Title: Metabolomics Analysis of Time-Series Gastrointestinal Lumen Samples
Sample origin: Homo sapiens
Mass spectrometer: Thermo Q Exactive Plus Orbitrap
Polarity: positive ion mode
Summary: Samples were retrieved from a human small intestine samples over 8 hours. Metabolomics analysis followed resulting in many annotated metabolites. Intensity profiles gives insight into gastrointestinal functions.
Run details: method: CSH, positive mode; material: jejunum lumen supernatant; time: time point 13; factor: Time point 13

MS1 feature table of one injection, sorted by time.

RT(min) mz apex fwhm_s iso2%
8.84 149.0239 1.9e6 3 -
8.85 413.2678 9.1e6 211 -
8.85 429.2418 1.2e6 72 -
8.87 131.1633 1.0e6 2 -
8.99 131.1634 9.9e5 2 -
9.04 149.0239 1.8e6 5 -
9.09 149.0239 1.8e6 4 -
9.23 131.1633 9.8e5 2 -
9.24 149.0239 1.8e6 4 -
9.25 214.1026 1.2e6 92 -
9.27 149.0239 2.0e6 3 -
9.36 131.1629 1.0e6 4 -
9.49 766.6531 3.2e6 4 17
9.49 771.6085 2.6e6 5 17
9.49 149.0239 2.0e6 15 -
9.49 787.5824 1.2e6 5 28
9.51 141.0010 5.5e6 16 -
9.54 885.6772 1.7e6 5 -
9.56 149.0239 2.1e6 7 -
9.56 886.6806 1.2e6 5 8
9.56 880.7217 1.1e6 6 -
9.57 771.7265 1.4e6 4 18
9.59 776.6818 2.2e6 4 12
9.63 131.1629 1.1e6 14 -
9.72 149.0239 2.2e6 6 -
9.75 214.1007 1.1e6 38 -
9.79 131.1634 9.6e5 2 -
9.82 149.0239 2.0e6 5 -
9.92 131.1629 1.1e6 7 -
9.97 149.0239 2.0e6 4 -
9.99 131.1629 1.0e6 5 -
10.20 131.1629 1.1e6 8 -
10.30 149.0239 2.2e6 21 -
10.42 158.0276 1.7e7 128 -
10.52 711.6080 1.1e6 8 -
10.58 214.1025 1.2e6 76 -
10.63 777.6402 1.5e6 5 21
10.77 141.0010 5.7e6 71 -
10.88 131.1629 1.2e6 13 -
10.90 141.0009 5.6e6 10 -
10.94 149.0239 2.7e6 45 -
10.94 409.3844 1.6e6 4 4
10.98 158.0277 1.8e7 70 -
10.99 141.0009 5.9e6 10 -
11.04 131.1629 1.2e6 10 -
11.12 149.0239 2.7e6 13 -
11.13 869.8368 4.4e6 4 18
11.13 874.7922 3.6e6 5 22
11.13 939.9154 1.4e6 5 24
11.13 897.8683 1.1e6 5 21
11.13 953.9315 1.0e6 5 28
11.24 131.1628 1.1e6 4 -
11.35 397.3844 2.8e6 5 -
11.39 131.1629 1.2e6 13 -
11.40 214.1012 1.2e6 17 -
11.46 367.3374 1.8e6 4 -
11.46 727.6394 1.5e6 5 -
11.49 131.1629 1.2e6 5 -
11.49 722.6839 1.0e6 5 -
11.50 362.9277 1.1e6 261 -
11.57 141.0010 6.0e6 34 -
11.58 430.9154 1.2e6 209 -
11.64 226.9523 2.7e6 302 -
11.64 214.1018 1.2e6 19 -
11.68 414.2712 2.6e6 211 -
11.75 141.0010 6.0e6 7 -
11.76 149.0240 3.0e6 27 -
11.76 435.3234 9.3e5 107 -
11.81 393.2920 1.0e6 54 -
11.82 753.7346 2.4e6 5 -
11.82 707.6732 1.0e6 4 -
11.83 1414.3387 1.2e6 4 56
11.85 369.3530 3.2e8 4 4
11.85 724.6996 1.4e8 4 15
11.85 391.2857 3.1e7 55 -
11.85 1431.3652 2.8e7 4 58
11.85 729.6546 1.1e7 4 15
11.85 149.0239 7.3e6 5 -
11.85 1076.0201 4.4e6 4 32
11.85 752.7313 4.0e6 5 -
11.85 161.1331 2.6e6 4 -
11.85 147.1174 2.2e6 4 -
11.85 243.2117 2.0e6 4 -
11.85 794.7783 1.6e6 4 -
11.85 175.1488 1.5e6 4 -
11.85 181.1713 1.4e6 4 -
11.85 135.1173 1.3e6 4 -
11.85 257.2274 1.2e6 4 -
11.85 808.7935 1.2e6 5 10
11.85 159.1489 1.1e6 4 -
11.85 219.2115 1.1e6 4 -
11.85 159.0375 1.0e6 4 -
11.85 1436.3173 3.3e6 5 67
11.88 149.0239 4.7e6 3 -
11.89 158.0277 1.9e7 17 -
11.91 437.3471 1.4e6 47 -
11.92 414.2712 1.5e6 18 -
11.96 436.3437 4.4e6 47 -
11.96 149.0239 3.8e6 5 -
11.96 214.0858 2.8e6 4 -
